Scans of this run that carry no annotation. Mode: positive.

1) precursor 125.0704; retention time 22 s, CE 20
125.073	999

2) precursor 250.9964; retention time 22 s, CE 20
241.987	930
223.977	999
196.967	851

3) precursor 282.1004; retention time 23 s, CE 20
282.100	999
73.029	937

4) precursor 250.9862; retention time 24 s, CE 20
250.989	676
241.989	887
223.978	999
196.968	772

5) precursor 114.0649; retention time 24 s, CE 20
114.067	999
70.065	893

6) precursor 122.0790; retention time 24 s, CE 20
122.097	999

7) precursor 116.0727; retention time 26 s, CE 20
72.081	999
70.065	314

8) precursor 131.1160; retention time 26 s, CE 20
86.097	999

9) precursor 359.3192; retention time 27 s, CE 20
163.076	999

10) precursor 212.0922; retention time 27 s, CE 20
212.098	999

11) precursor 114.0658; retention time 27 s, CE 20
114.067	999
70.066	861

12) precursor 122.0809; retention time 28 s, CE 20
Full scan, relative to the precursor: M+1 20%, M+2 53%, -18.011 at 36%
122.097	999

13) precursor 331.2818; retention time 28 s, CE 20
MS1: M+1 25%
149.026	347
91.055	999

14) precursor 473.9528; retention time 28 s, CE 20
473.961	999

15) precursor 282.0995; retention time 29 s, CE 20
282.100	999
73.029	771

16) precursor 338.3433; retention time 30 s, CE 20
338.340	999
90.055	497
83.085	416

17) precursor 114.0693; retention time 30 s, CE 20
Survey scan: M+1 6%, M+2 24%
114.066	999
70.065	706

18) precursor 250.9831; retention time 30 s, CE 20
241.988	726
223.976	999
196.965	490

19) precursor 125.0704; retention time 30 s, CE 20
125.071	999
84.044	678

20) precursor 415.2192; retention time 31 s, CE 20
135.082	234
119.087	999

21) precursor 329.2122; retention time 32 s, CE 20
149.024	270
91.054	999

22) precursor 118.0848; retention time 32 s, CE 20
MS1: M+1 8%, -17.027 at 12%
72.081	999
70.065	118

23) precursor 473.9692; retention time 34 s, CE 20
473.961	999

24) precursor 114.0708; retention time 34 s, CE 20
114.068	999
70.065	844

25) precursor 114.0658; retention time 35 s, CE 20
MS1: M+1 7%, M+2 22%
114.067	799
70.065	999

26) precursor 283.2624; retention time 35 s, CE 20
73.028	999

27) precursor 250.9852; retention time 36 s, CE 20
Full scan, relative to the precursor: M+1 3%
250.989	595
241.987	794
223.977	999
196.966	616

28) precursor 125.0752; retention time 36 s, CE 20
125.072	999

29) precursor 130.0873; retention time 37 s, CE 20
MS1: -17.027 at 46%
86.096	999

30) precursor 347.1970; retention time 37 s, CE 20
313.274	999
161.061	894

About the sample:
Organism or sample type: Homo sapiens
Acquired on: Bruker Impact II QqTOF
Study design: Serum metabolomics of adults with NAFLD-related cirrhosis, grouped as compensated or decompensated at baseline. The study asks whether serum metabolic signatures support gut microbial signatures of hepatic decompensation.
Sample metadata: method: HILIC; SeQuant ZIC-pHILIC Column; Bruker Impact II QqTOF; material: serum; clinical group: compensated NAFLD-related cirrhosis; chromatography: HILIC; SeQuant ZIC-pHILIC Column
Study: Cirrhosis-related metabolomics study
